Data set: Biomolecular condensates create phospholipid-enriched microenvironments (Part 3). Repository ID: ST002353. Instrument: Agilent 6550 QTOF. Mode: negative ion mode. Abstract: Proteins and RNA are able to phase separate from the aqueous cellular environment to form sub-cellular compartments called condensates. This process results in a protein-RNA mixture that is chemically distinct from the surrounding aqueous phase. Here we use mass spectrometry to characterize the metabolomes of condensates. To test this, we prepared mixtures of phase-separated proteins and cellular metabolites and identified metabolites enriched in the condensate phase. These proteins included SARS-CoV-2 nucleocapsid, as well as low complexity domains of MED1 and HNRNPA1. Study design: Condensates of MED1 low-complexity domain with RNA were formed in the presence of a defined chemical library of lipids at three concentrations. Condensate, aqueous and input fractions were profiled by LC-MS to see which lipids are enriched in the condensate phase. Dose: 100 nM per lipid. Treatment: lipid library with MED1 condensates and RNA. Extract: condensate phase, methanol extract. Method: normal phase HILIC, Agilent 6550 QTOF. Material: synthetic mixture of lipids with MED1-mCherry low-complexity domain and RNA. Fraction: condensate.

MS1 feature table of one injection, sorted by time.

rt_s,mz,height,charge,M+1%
76,244.989,2.7e4,-,-
76,326.992,2.5e4,-,-
76,283.944,1.5e4,-,-
77,194.990,4.3e4,-,-
77,185.014,4.0e4,-,-
77,155.002,4.0e4,-,-
77,180.033,3.9e4,-,-
77,276.993,3.3e4,-,-
77,183.033,3.2e4,-,-
77,1195.527,3.2e4,1,81
77,199.026,3.2e4,-,-
77,130.993,3.2e4,-,-
77,765.366,3.1e4,1,36
77,140.986,2.8e4,-,-
77,213.043,2.7e4,-,-
77,1209.543,2.5e4,-,-
77,226.993,2.5e4,-,-
77,259.003,2.3e4,-,-
77,359.000,2.2e4,-,-
77,341.006,2.1e4,-,-
77,180.990,2.0e4,-,-
77,211.027,2.0e4,-,-
77,294.986,1.9e4,-,-
77,441.007,1.8e4,-,-
77,998.165,1.8e4,-,-
77,409.000,1.8e4,-,-
77,376.994,1.7e4,-,-
77,423.012,1.6e4,-,-
77,487.017,1.6e4,-,-
77,307.003,1.6e4,-,-
77,242.989,1.5e4,-,-
77,473.010,1.5e4,-,-
77,318.997,1.5e4,-,-
77,505.014,1.4e4,-,-
77,230.987,1.4e4,-,-
77,304.998,1.4e4,-,-
77,523.014,1.4e4,-,-
77,195.031,1.3e4,-,-
77,499.019,1.3e4,-,-
77,537.021,1.3e4,-,-
77,469.014,1.3e4,-,-
77,417.012,1.3e4,-,-
77,216.985,1.3e4,-,-
77,357.007,1.2e4,-,-
77,401.013,1.2e4,-,-
77,317.007,1.2e4,-,-
77,387.011,1.2e4,-,-
77,485.015,1.2e4,-,-
77,483.020,1.2e4,-,-
77,587.020,1.2e4,-,-
77,465.019,1.2e4,-,-
77,356.017,1.2e4,-,-
77,371.009,1.1e4,-,-
77,339.009,1.1e4,-,-
77,599.019,1.1e4,-,-
77,471.015,1.1e4,-,-
77,563.020,1.1e4,-,-
77,374.015,1.1e4,-,-
77,461.021,1.1e4,-,-
77,456.017,1.1e4,-,-
77,613.023,1.1e4,-,-
77,637.023,1.1e4,-,-
77,466.016,1.1e4,-,-
77,579.021,1.1e4,-,-
77,601.028,1.1e4,-,-
77,617.017,1.1e4,-,-
77,569.022,1.1e4,-,-
77,451.020,1.0e4,-,-
77,593.018,1.0e4,-,-
77,577.024,1.0e4,-,-
77,573.017,9.9e3,-,-
77,533.020,9.8e3,-,-
77,657.029,9.8e3,-,-
77,595.025,9.7e3,-,-
77,583.024,9.6e3,-,-
77,541.014,9.3e3,-,-
78,1055.371,4.5e4,1,70
78,427.989,4.5e4,-,-
78,352.995,3.5e4,-,-
78,653.296,3.4e4,-,-
78,461.108,2.9e4,-,-
78,955.989,2.7e4,-,-
78,757.313,2.7e4,-,-
78,164.002,2.7e4,-,-
78,492.980,2.7e4,-,-
78,174.005,2.5e4,-,-
78,309.002,2.4e4,-,-
78,175.061,2.1e4,-,-
78,192.992,2.1e4,-,-
78,956.117,2.1e4,-,-
78,785.344,2.0e4,-,-
78,373.011,2.0e4,-,-
78,942.099,2.0e4,-,-
78,970.130,1.8e4,-,-
78,277.183,1.7e4,-,-
78,928.082,1.7e4,-,-
78,447.091,1.6e4,-,-
78,405.013,1.6e4,-,-
78,455.013,1.5e4,-,-
78,472.124,1.5e4,-,-
78,901.362,1.4e4,-,-
78,289.007,1.4e4,-,-
78,176.999,1.4e4,-,-
78,198.077,1.4e4,-,-
78,323.008,1.4e4,-,-
78,581.020,1.3e4,-,-
78,449.017,1.3e4,-,-
78,549.019,1.3e4,-,-
78,459.005,1.3e4,-,-
78,467.017,1.3e4,-,-
78,416.018,1.3e4,-,-
78,452.018,1.3e4,-,-
78,501.021,1.2e4,-,-
78,275.000,1.2e4,-,-
78,481.021,1.2e4,-,-
78,287.004,1.2e4,-,-
78,225.002,1.2e4,-,-
78,475.123,1.2e4,-,-
78,429.007,1.2e4,-,-
78,453.014,1.2e4,-,-
78,399.010,1.2e4,-,-
78,503.012,1.1e4,-,-
78,567.015,1.1e4,-,-
78,555.018,1.1e4,-,-
78,333.009,1.1e4,-,-
78,663.025,1.1e4,-,-
78,498.012,1.1e4,-,-
78,448.023,1.0e4,-,-
78,605.020,1.0e4,-,-
78,447.019,1.0e4,-,-
78,529.022,1.0e4,-,-
78,480.020,1.0e4,-,-
78,325.003,1.0e4,-,-
78,551.023,1.0e4,-,-
78,547.023,9.9e3,-,-
78,535.016,9.7e3,-,-
78,389.012,9.6e3,-,-
78,433.019,9.5e3,-,-
78,575.027,9.2e3,-,-
78,530.024,9.2e3,-,-
78,675.028,8.8e3,-,-
78,406.019,8.7e3,-,-
79,724.975,3.7e4,-,-
79,199.061,3.7e4,-,-
79,958.056,3.6e4,-,-
79,729.281,2.9e4,1,47
79,201.040,2.8e4,-,-
79,100.004,2.6e4,-,-
79,789.443,2.0e4,-,-
79,257.939,1.7e4,-,-
79,433.075,1.7e4,-,-
79,552.182,1.5e4,-,-
79,531.020,1.1e4,-,-
79,415.016,9.9e3,-,-
79,272.006,8.9e3,-,-
80,72.993,2.7e4,-,-
80,597.178,2.7e4,-,-
80,475.066,2.6e4,-,-
80,701.250,2.3e4,-,-
80,273.134,2.1e4,-,-
81,183.004,4.5e4,-,-
81,630.206,4.2e4,-,-
81,714.301,3.0e4,-,-
81,577.386,2.7e4,-,-
81,389.269,2.6e4,-,-
81,935.307,2.3e4,-,-
81,605.419,2.2e4,-,-
81,931.039,2.0e4,-,-
81,562.225,2.0e4,-,-
81,702.259,1.9e4,-,-
81,815.020,1.8e4,-,-
81,632.204,1.8e4,-,-
81,241.144,1.5e4,-,-
82,596.333,3.9e4,-,-
82,495.303,3.9e4,-,-
82,565.358,2.3e4,-,-
82,419.032,1.8e4,-,-
82,674.232,1.7e4,-,-
82,617.375,1.7e4,-,-
82,356.171,1.6e4,-,-
82,191.001,1.5e4,-,-
83,435.274,2.5e4,-,-
83,207.139,2.2e4,-,-
83,588.256,2.0e4,-,-
83,349.006,1.9e4,-,-
83,619.277,1.7e4,-,-
84,415.006,4.4e4,-,-
84,339.141,4.0e4,-,-
84,451.283,3.7e4,-,-
84,530.250,3.1e4,-,-
84,396.998,2.9e4,-,-
85,352.010,3.5e4,-,-
85,860.533,2.9e4,-,-
85,639.091,1.9e4,-,-
85,316.043,1.3e4,-,-
86,700.435,4.1e4,1,49
86,315.209,3.5e4,-,-
86,367.285,2.8e4,-,-
86,714.451,2.2e4,-,-
86,672.404,2.2e4,-,-
86,199.027,2.0e4,-,-
86,140.987,2.0e4,-,-
86,197.049,1.9e4,-,-
86,432.980,1.8e4,-,-
86,216.967,1.7e4,-,-
87,214.969,3.8e4,-,-
87,215.023,3.1e4,-,-
87,323.997,2.9e4,-,-
87,180.034,2.2e4,-,-
87,400.335,1.9e4,-,-
87,183.033,1.7e4,-,-
87,135.971,1.6e4,-,-
87,165.980,1.5e4,-,-
88,374.245,4.1e4,-,-
88,370.289,2.4e4,-,-
88,535.247,2.3e4,-,-
88,280.151,2.2e4,-,-
88,362.172,2.2e4,-,-
88,367.243,1.8e4,-,-
88,300.021,1.6e4,-,-
88,279.160,1.6e4,-,-
89,299.259,4.2e4,-,-
89,305.188,3.7e4,-,-
89,138.020,3.4e4,-,-
89,545.186,3.3e4,-,-
89,157.124,3.1e4,-,-
89,551.241,2.7e4,-,-
89,271.228,2.4e4,-,-
89,433.283,2.1e4,-,-
89,622.132,1.5e4,-,-
89,474.281,1.4e4,-,-
89,442.212,1.4e4,-,-
90,331.150,3.7e4,-,-
90,431.312,3.4e4,-,-
90,313.238,2.4e4,-,-
90,330.162,2.2e4,-,-
90,341.270,2.2e4,-,-
90,445.292,2.0e4,-,-
90,400.930,1.6e4,-,-
90,354.008,1.5e4,-,-
91,461.897,4.2e4,-,-
91,438.871,3.1e4,-,-
91,286.875,2.2e4,-,-
91,349.212,2.2e4,-,-
91,409.271,2.1e4,-,-
91,137.025,2.1e4,-,-
91,488.236,1.9e4,-,-
91,449.278,1.8e4,-,-
91,429.014,1.6e4,-,-
91,400.262,1.2e4,-,-
92,289.122,4.5e4,-,-
92,429.298,3.8e4,-,-
92,254.903,3.0e4,-,-
92,448.893,2.5e4,-,-
92,209.155,2.3e4,-,-
92,132.900,1.7e4,-,-
92,137.892,1.3e4,-,-
92,674.040,1.3e4,-,-
92,355.012,1.2e4,-,-
93,447.307,3.9e4,-,-
93,363.158,3.2e4,-,-
93,501.932,3.0e4,-,-
93,433.328,2.5e4,-,-
93,478.913,2.4e4,-,-
93,391.196,2.4e4,-,-
93,456.959,2.0e4,-,-
93,223.134,1.9e4,-,-
93,326.992,1.9e4,-,-
93,237.150,1.6e4,-,-
93,309.007,1.3e4,-,-
93,414.018,1.3e4,-,-
94,418.919,3.9e4,-,-
94,308.185,2.6e4,-,-
94,144.992,2.6e4,-,-
94,346.160,2.2e4,-,-
94,207.139,2.2e4,-,-
94,367.979,2.1e4,-,-
94,351.015,2.0e4,-,-
94,194.990,1.9e4,-,-
94,171.067,1.9e4,-,-
94,118.993,1.8e4,-,-
94,241.143,1.7e4,-,-
94,273.129,1.6e4,-,-
94,359.001,1.5e4,-,-
94,349.142,1.5e4,-,-
94,433.220,1.5e4,-,-
94,505.009,1.4e4,-,-
95,347.004,4.0e4,1,29
95,213.077,3.9e4,-,-
95,330.091,3.0e4,-,-
95,919.228,2.9e4,-,-
95,658.065,2.6e4,-,-
95,273.096,2.0e4,-,-
95,590.868,1.9e4,-,-
95,244.988,1.8e4,-,-
95,336.003,1.7e4,-,-
95,446.945,1.6e4,-,-
95,935.201,1.4e4,-,-
95,335.003,1.3e4,-,-
96,386.947,4.1e4,-,-
96,627.137,3.0e4,-,-
96,340.004,1.9e4,-,-
96,416.257,1.4e4,-,-
96,659.060,1.3e4,-,-
96,473.012,1.3e4,-,-
97,426.984,3.6e4,-,-
97,328.169,3.2e4,-,-
97,335.046,2.5e4,-,-
97,643.108,2.2e4,-,-
97,182.961,1.9e4,-,-
97,368.920,1.8e4,-,-
98,526.924,4.5e4,-,-
98,213.008,3.4e4,-,-
98,170.944,3.2e4,-,-
98,383.007,3.1e4,-,-
98,270.208,3.0e4,-,-
98,536.947,2.2e4,-,-
98,195.811,1.9e4,-,-
98,356.034,1.9e4,-,-
98,132.954,1.8e4,-,-
98,119.947,1.5e4,-,-
99,282.039,2.6e4,-,-
99,340.045,2.4e4,-,-
100,354.977,4.5e4,-,-
100,336.948,3.7e4,-,-
100,198.993,2.8e4,-,-
100,409.001,2.7e4,-,-
100,692.401,2.0e4,-,-
107,233.078,3.8e4,-,-
108,215.067,4.4e4,-,-
108,300.020,3.6e4,-,-
109,319.115,3.8e4,-,-
109,215.022,2.7e4,-,-
110,252.942,3.2e4,-,-
110,261.072,2.8e4,-,-
112,276.932,4.5e4,-,-
112,121.030,3.7e4,-,-
112,200.988,3.0e4,-,-
112,198.992,2.9e4,-,-
115,194.906,2.6e4,-,-
116,267.018,2.7e4,-,-
117,132.954,4.0e4,-,-
117,155.866,3.8e4,-,-
117,253.145,2.8e4,-,-
117,358.051,2.7e4,-,-
118,329.154,3.9e4,-,-
118,197.014,3.6e4,-,-
118,202.961,3.4e4,-,-
118,282.040,3.4e4,-,-
118,371.162,2.5e4,-,-
118,239.128,2.4e4,-,-
119,182.998,4.3e4,-,-
119,184.020,3.5e4,-,-
119,328.169,3.3e4,-,-
119,96.960,3.3e4,-,-
119,340.046,2.9e4,-,-
119,245.103,2.8e4,-,-
119,391.010,2.7e4,-,-
119,235.002,2.3e4,-,-
120,222.950,2.7e4,-,-
120,419.019,2.7e4,-,-
121,252.016,3.7e4,-,-
121,346.159,3.1e4,-,-
121,68.996,2.4e4,-,-
122,280.150,4.5e4,-,-
122,290.012,3.5e4,-,-
122,264.137,3.4e4,-,-
123,276.932,3.3e4,-,-
124,331.919,4.2e4,-,-
124,329.923,3.6e4,-,-
124,108.903,2.9e4,-,-
125,252.942,2.9e4,-,-
125,110.900,2.4e4,-,-
125,340.003,2.1e4,-,-
126,144.992,2.5e4,-,-
126,162.984,1.9e4,-,-
127,346.002,3.3e4,-,-
128,281.036,3.4e4,-,-
128,179.999,2.3e4,-,-
128,433.218,1.9e4,-,-
129,571.015,3.8e4,-,-
129,807.543,1.9e4,-,-
130,137.997,2.9e4,-,-
131,573.012,2.5e4,-,-
131,810.565,1.9e4,-,-
131,314.065,1.9e4,-,-
132,390.187,2.8e4,-,-
132,220.939,1.9e4,-,-
135,96.923,2.2e4,-,-
135,193.980,1.7e4,-,-
136,87.973,2.7e4,-,-
138,541.038,2.5e4,-,-
139,140.977,4.2e4,-,-
139,170.994,2.9e4,-,-
140,539.041,4.3e4,-,-
140,242.133,1.9e4,-,-
142,142.974,4.0e4,-,-
142,195.977,2.5e4,-,-
142,168.935,1.8e4,-,-
143,376.224,2.5e4,-,-
